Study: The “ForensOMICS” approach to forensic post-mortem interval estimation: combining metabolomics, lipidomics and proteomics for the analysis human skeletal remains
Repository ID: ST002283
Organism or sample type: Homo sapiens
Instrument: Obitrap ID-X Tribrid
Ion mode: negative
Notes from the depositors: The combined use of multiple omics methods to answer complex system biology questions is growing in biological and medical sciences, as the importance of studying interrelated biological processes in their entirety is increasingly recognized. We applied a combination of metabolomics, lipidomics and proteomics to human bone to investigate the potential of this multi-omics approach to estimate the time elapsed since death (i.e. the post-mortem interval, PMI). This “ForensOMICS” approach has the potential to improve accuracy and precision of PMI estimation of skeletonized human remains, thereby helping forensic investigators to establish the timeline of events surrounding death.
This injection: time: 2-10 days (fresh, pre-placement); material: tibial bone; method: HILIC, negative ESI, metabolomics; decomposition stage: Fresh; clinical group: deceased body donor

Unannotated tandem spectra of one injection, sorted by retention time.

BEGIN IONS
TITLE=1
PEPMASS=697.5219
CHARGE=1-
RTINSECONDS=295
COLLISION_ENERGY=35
80.012 64
97.966 62
112.141 87
272.125 77
480.294 100
612.390 91
651.474 78
END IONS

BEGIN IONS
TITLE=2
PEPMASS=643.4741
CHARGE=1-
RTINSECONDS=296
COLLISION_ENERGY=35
222.113 78
488.934 70
497.025 68
507.318 82
508.186 69
551.663 78
597.367 100
END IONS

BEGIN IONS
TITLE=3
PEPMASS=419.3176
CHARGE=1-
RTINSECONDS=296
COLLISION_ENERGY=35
89.024 100
106.056 17
148.956 40
175.893 17
216.943 19
274.011 18
320.022 18
357.281 36
413.657 18
END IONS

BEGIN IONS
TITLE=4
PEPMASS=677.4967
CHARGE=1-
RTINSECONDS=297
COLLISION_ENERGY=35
106.903 89
109.078 88
133.873 100
223.935 92
296.202 87
425.030 97
END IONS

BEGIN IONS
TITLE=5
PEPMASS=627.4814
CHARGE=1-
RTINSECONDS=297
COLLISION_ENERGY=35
86.096 76
106.051 87
198.210 78
233.771 77
314.385 100
446.957 85
623.625 89
END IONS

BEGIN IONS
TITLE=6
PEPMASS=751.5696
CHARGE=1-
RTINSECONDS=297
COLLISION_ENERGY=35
97.065 7
103.075 8
111.926 8
113.029 7
120.867 8
121.139 8
125.870 8
137.015 9
169.122 13
210.220 11
281.142 12
471.331 16
499.364 12
514.305 13
751.568 100
END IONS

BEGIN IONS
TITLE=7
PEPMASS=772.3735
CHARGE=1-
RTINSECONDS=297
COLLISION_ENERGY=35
100.933 83
114.874 19
115.920 59
135.936 20
158.974 100
163.014 18
277.765 23
462.283 56
594.381 88
603.212 24
630.000 29
726.482 63
END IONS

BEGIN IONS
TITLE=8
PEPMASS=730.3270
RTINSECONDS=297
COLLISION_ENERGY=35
84.919 17
100.934 63
115.921 21
158.976 47
210.988 17
254.770 16
303.341 15
364.818 17
462.288 99
552.339 86
594.385 72
684.435 100
END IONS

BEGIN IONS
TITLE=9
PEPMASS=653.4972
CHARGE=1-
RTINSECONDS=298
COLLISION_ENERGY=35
176.075 93
198.857 88
227.913 100
632.449 100
END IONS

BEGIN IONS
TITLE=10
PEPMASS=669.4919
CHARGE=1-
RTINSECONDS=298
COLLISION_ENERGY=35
200.159 94
316.964 74
447.209 100
460.323 80
471.519 88
END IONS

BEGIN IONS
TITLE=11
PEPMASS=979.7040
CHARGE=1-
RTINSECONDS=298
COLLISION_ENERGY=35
138.128 65
201.136 77
227.097 91
261.917 77
300.115 82
344.988 73
497.983 90
660.374 100
676.378 81
699.878 85
748.616 91
888.290 90
946.580 95
END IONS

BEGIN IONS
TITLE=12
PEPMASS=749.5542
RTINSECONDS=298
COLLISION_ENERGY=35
101.108 12
129.912 14
154.890 19
253.216 24
321.738 19
498.588 25
588.247 21
677.109 19
697.300 25
749.554 100
END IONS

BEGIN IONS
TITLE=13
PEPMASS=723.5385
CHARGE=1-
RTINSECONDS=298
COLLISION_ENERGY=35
234.092 20
236.046 22
401.138 25
723.544 100
END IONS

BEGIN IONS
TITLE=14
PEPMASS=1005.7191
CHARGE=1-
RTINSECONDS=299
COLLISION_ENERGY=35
103.995 36
112.141 47
123.013 50
129.965 56
421.102 96
466.111 77
590.582 80
811.655 100
822.878 84
864.179 90
876.135 80
END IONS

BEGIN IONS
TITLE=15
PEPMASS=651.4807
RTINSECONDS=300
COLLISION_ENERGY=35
174.956 100
198.153 76
310.929 78
336.735 88
454.280 96
END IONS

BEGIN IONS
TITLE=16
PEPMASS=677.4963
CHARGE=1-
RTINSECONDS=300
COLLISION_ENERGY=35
118.884 81
125.109 73
163.859 78
212.017 73
304.689 78
308.293 88
394.836 85
542.294 81
609.447 100
628.540 85
641.742 84
651.693 95
END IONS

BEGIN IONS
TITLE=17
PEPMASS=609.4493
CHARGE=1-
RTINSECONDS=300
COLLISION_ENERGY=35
86.865 8
118.992 10
140.989 8
173.185 7
179.106 15
197.117 45
301.319 10
325.004 9
542.872 9
609.450 100
END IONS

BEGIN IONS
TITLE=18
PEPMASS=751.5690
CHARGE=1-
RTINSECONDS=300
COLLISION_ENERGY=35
125.096 26
151.108 19
158.118 19
210.207 17
255.231 29
269.145 19
313.816 19
392.694 20
442.811 16
751.568 100
END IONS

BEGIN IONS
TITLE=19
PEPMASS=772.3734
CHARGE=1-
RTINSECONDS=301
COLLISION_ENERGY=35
100.933 68
115.919 23
125.847 15
158.974 86
254.096 23
256.260 22
267.909 21
462.283 89
594.380 100
726.478 60
END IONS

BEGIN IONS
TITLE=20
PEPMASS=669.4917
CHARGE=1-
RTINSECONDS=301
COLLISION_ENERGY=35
112.153 66
171.966 66
253.216 100
283.079 67
581.656 68
END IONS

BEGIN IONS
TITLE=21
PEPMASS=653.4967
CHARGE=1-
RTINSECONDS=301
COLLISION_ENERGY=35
113.825 10
140.782 11
161.609 12
173.400 28
173.409 100
571.589 14
646.812 11
END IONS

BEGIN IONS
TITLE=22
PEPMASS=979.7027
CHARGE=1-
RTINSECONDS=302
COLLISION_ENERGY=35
108.147 54
135.969 61
164.070 72
215.939 92
242.030 78
341.364 83
418.391 90
460.951 96
504.517 97
537.683 99
568.236 81
751.908 100
END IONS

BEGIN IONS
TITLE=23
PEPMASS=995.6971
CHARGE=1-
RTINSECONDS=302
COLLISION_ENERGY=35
109.872 55
176.068 80
398.042 100
692.832 91
935.109 95
END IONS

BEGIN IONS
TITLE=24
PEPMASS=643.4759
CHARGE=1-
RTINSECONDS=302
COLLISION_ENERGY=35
111.948 58
143.028 77
150.060 76
188.984 79
303.787 100
336.814 81
465.273 96
532.972 73
END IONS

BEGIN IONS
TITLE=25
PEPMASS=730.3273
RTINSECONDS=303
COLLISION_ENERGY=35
100.934 39
115.921 24
129.975 12
158.976 38
261.840 10
375.240 13
462.288 100
552.339 64
594.385 63
684.434 69
END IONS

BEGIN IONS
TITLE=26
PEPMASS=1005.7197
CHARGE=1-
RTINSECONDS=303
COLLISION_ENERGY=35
99.039 44
109.867 56
150.810 61
152.193 65
203.989 73
222.927 70
372.114 83
426.818 84
634.864 100
END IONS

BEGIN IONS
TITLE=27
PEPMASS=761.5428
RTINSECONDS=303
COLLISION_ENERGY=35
92.009 3
93.101 3
97.919 4
168.042 14
203.903 8
259.024 8
363.856 8
371.686 8
405.008 8
597.510 9
701.520 100
761.551 21
END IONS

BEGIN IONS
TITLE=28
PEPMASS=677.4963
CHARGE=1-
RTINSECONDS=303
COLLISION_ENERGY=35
201.114 80
250.741 85
302.158 79
311.095 100
378.738 83
421.853 74
609.450 85
END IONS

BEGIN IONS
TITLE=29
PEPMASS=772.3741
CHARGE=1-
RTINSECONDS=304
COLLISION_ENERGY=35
100.933 66
115.920 56
141.137 17
156.055 17
158.974 85
173.891 20
205.777 19
241.102 20
270.202 17
292.710 17
313.878 19
324.791 18
359.156 23
375.295 20
462.283 69
594.380 100
726.475 72
752.204 22
END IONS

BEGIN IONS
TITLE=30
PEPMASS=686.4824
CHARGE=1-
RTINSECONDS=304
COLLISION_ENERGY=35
99.028 21
157.006 21
162.148 19
175.013 21
175.896 23
193.080 20
356.092 21
364.940 24
386.361 20
508.325 100
610.668 23
640.421 42
682.800 21
END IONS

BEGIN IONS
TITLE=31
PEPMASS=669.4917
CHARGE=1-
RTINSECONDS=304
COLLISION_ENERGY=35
219.118 81
261.741 86
281.247 100
285.695 80
310.118 80
410.455 79
491.555 91
506.340 99
593.903 94
631.818 78
END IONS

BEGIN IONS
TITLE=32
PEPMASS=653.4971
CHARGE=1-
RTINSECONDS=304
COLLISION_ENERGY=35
95.868 75
205.965 75
306.204 85
342.735 69
508.768 100
END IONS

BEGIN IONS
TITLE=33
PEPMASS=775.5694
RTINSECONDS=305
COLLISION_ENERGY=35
97.988 15
98.874 14
102.931 16
167.107 23
250.988 21
253.215 25
254.048 24
423.753 25
442.656 25
456.965 24
465.425 24
554.962 25
571.836 24
610.588 25
698.032 23
712.757 24
775.570 100
END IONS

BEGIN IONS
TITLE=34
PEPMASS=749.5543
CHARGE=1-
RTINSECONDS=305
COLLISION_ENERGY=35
133.838 9
142.903 9
167.106 11
185.117 13
225.185 8
253.217 12
255.231 16
270.840 10
272.084 8
274.207 8
303.142 8
698.636 9
749.554 100
END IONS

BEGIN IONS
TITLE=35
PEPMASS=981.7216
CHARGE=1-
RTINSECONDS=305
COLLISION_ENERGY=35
98.135 32
103.039 39
154.074 54
160.111 53
198.904 59
241.301 64
255.231 100
465.187 69
686.046 64
END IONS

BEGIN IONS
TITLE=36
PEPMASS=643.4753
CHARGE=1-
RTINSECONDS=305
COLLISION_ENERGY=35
87.958 33
90.072 34
177.914 36
178.196 38
263.241 35
266.968 39
349.144 38
465.276 46
597.368 100
END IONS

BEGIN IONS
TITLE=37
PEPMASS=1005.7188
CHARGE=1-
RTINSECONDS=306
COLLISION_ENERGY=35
138.141 87
144.928 98
147.177 89
149.103 70
161.175 74
174.141 83
184.109 82
222.882 84
237.863 82
615.824 98
940.789 100
END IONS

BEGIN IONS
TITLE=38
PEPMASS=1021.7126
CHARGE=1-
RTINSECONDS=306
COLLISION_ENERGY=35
143.862 72
149.842 83
183.800 80
204.978 75
208.939 83
287.133 91
520.058 98
556.016 100
558.580 95
560.100 91
615.948 86
695.455 91
END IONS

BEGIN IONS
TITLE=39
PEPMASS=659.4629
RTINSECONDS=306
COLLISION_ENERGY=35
100.933 6
145.985 5
148.873 5
235.013 5
240.059 6
285.782 5
375.238 14
376.240 13
433.124 6
456.807 5
462.285 6
463.287 8
480.295 45
481.297 100
577.505 5
595.382 7
613.393 86
END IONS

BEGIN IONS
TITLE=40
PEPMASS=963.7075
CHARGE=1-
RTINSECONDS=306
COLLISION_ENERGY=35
100.933 49
101.061 42
111.850 53
158.975 73
245.796 82
263.102 77
451.296 100
END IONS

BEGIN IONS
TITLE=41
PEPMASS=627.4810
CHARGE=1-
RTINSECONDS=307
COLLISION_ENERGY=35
108.066 100
112.087 92
117.055 86
141.820 82
END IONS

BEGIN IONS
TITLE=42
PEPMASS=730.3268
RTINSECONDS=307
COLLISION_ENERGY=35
100.934 49
109.150 14
115.920 30
158.976 64
163.833 14
265.791 14
428.686 15
462.288 100
488.985 17
492.076 15
552.337 83
594.385 47
684.436 91
END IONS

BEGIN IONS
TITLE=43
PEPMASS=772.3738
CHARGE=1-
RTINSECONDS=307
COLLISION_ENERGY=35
100.933 54
109.097 9
115.920 20
118.883 10
134.860 12
144.987 15
158.974 100
252.972 16
284.769 15
425.026 17
462.284 52
529.927 16
567.370 18
594.380 78
623.217 18
717.066 17
726.477 55
END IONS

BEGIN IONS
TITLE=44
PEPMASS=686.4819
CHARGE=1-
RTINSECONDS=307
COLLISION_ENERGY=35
112.985 26
394.838 27
432.017 28
501.360 26
508.325 100
510.699 29
526.574 26
570.016 24
640.417 57
655.499 30
END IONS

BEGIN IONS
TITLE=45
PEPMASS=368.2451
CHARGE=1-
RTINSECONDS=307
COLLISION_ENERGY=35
114.889 10
183.050 20
199.044 37
224.076 65
251.998 18
268.065 20
296.097 42
324.091 100
341.802 10
END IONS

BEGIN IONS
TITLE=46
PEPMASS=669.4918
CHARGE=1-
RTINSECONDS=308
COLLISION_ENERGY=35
132.838 89
138.148 82
168.097 79
168.105 100
182.065 85
193.216 86
256.131 86
383.370 95
384.452 86
576.280 82
596.809 93
601.593 87
629.868 93
END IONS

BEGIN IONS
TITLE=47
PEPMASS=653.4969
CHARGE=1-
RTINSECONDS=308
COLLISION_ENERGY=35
84.041 71
100.045 69
105.884 69
125.096 100
161.996 61
226.759 82
248.088 76
337.066 82
497.037 68
550.939 68
END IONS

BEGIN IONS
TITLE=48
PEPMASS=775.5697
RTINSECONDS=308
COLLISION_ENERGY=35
88.983 4
89.993 3
114.031 5
117.092 5
167.107 10
185.117 16
251.245 7
253.215 30
291.074 7
293.796 7
440.180 8
485.423 8
539.357 18
633.920 8
775.568 100
END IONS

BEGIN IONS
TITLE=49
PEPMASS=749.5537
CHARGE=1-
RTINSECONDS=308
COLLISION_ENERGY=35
167.106 15
181.127 8
225.184 9
238.767 9
255.231 14
424.514 10
544.687 10
565.062 9
749.554 100
END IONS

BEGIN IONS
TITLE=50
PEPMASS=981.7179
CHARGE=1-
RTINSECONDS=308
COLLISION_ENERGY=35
107.942 52
242.037 78
266.710 88
297.243 100
495.685 87
788.853 93
852.820 94
END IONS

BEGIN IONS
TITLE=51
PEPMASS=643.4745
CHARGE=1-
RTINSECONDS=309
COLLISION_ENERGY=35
175.965 56
191.797 52
232.871 42
437.510 52
465.273 93
597.371 100
END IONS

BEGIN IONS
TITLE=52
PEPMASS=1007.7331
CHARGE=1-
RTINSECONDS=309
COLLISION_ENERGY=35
120.869 65
149.018 81
221.145 79
271.010 83
474.293 91
736.301 90
784.795 100
END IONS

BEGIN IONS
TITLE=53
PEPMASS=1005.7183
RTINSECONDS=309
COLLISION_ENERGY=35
105.008 56
147.007 71
155.173 72
187.152 76
204.034 86
273.822 78
300.274 89
374.304 95
933.728 91
983.313 100
END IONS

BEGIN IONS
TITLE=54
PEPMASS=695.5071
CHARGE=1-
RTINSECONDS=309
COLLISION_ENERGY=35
141.994 87
193.223 100
241.915 89
304.854 93
407.183 94
END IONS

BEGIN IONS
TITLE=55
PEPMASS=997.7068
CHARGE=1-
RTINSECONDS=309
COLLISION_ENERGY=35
113.098 53
113.955 58
123.095 71
139.013 69
144.148 66
160.118 69
223.998 77
239.033 76
424.446 87
671.325 100
END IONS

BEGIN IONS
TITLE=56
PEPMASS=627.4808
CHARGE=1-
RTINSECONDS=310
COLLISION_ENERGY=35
96.124 66
122.955 92
236.103 74
322.368 77
335.777 88
367.414 71
388.959 76
442.419 100
445.996 82
472.457 80
END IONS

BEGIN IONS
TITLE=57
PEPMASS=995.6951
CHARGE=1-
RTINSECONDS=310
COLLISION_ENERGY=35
122.935 56
134.021 65
161.857 64
175.910 70
182.088 80
197.137 78
206.203 83
313.780 91
460.076 100
916.004 87
END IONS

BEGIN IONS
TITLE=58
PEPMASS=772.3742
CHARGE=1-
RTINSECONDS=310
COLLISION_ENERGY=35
100.933 74
115.920 43
158.974 100
175.868 14
200.234 15
212.062 14
256.807 14
444.925 19
462.283 69
543.074 17
594.380 86
688.904 16
726.479 61
END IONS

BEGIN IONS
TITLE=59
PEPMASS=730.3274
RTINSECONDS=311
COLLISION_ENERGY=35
100.930 20
100.934 61
115.921 26
158.976 46
190.210 13
223.023 13
252.057 13
271.736 16
328.085 15
354.856 13
375.238 24
462.288 96
552.337 86
594.384 56
670.077 14
684.435 100
END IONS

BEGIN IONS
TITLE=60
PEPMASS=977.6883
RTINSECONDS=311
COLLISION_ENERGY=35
100.974 58
103.985 60
116.945 79
133.127 64
148.946 73
196.121 82
303.812 77
595.328 95
633.877 98
677.532 100
END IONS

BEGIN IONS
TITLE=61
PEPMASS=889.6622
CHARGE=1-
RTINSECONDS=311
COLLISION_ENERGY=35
102.046 19
106.136 19
113.907 18
121.998 23
168.042 31
219.054 27
296.843 29
297.733 33
343.158 28
452.104 37
598.631 38
675.643 28
811.632 45
829.642 100
END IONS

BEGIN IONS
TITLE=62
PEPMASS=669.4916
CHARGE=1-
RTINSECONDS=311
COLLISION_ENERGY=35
90.923 78
97.000 94
151.820 100
399.276 95
432.166 92
512.109 92
END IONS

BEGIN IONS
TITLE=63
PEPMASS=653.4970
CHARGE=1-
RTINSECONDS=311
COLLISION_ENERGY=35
86.009 19
124.931 21
125.096 100
140.986 21
187.064 21
305.862 22
448.234 20
471.334 22
509.609 24
523.528 21
534.693 19
653.497 35
END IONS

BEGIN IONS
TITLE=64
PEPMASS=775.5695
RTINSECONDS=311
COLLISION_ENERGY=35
122.845 7
139.112 7
167.107 10
185.117 13
246.286 8
253.215 24
307.930 7
334.211 8
448.857 10
476.158 8
485.658 7
512.607 8
531.251 8
539.356 11
775.569 100
END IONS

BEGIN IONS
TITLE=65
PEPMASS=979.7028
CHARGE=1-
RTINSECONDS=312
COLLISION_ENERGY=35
102.067 47
162.199 61
173.900 64
218.035 85
261.221 100
266.253 84
680.115 94
687.373 85
810.780 89
963.872 86
END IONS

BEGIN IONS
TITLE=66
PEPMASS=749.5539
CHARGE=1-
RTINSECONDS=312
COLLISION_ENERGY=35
101.850 22
125.096 57
162.956 29
187.097 43
229.152 37
255.231 100
499.363 58
513.340 42
542.951 44
END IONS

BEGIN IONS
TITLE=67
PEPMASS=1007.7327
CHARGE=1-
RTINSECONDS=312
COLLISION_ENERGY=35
112.063 29
123.989 31
155.187 37
261.297 54
280.061 47
281.247 100
314.827 48
327.917 50
501.356 57
634.096 55
END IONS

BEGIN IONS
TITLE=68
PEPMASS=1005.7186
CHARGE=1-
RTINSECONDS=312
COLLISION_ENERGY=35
106.025 58
110.025 50
141.001 75
241.914 80
256.275 84
257.012 76
420.729 89
610.680 99
611.172 90
739.453 100
941.762 99
END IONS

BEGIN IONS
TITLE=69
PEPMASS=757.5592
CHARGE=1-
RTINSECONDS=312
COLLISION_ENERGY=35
87.943 25
109.876 38
174.174 52
329.230 100
524.547 83
END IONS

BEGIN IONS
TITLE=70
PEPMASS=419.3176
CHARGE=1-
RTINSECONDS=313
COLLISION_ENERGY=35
73.149 14
89.024 95
94.848 13
105.203 15
105.207 14
105.215 14
130.406 12
133.406 12
155.475 15
173.403 100
357.281 38
375.273 19
END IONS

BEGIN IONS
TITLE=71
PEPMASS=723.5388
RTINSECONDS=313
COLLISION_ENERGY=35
117.940 40
123.103 36
141.092 49
151.128 35
227.072 39
480.278 40
539.770 43
723.542 100
END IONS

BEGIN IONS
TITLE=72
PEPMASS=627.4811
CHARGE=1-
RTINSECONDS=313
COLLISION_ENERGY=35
87.123 100
237.146 81
349.270 98
418.943 92
END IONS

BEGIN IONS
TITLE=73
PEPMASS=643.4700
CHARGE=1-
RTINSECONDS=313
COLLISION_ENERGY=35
103.033 61
145.139 63
170.815 61
196.839 73
341.875 73
353.378 64
386.267 69
402.763 62
456.781 71
597.367 100
597.449 82
END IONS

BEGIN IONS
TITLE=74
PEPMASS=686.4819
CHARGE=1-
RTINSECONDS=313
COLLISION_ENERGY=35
87.885 27
95.915 29
112.985 38
143.168 29
162.902 27
235.172 25
241.101 29
365.002 30
491.006 24
506.069 27
508.326 86
618.491 26
640.420 100
END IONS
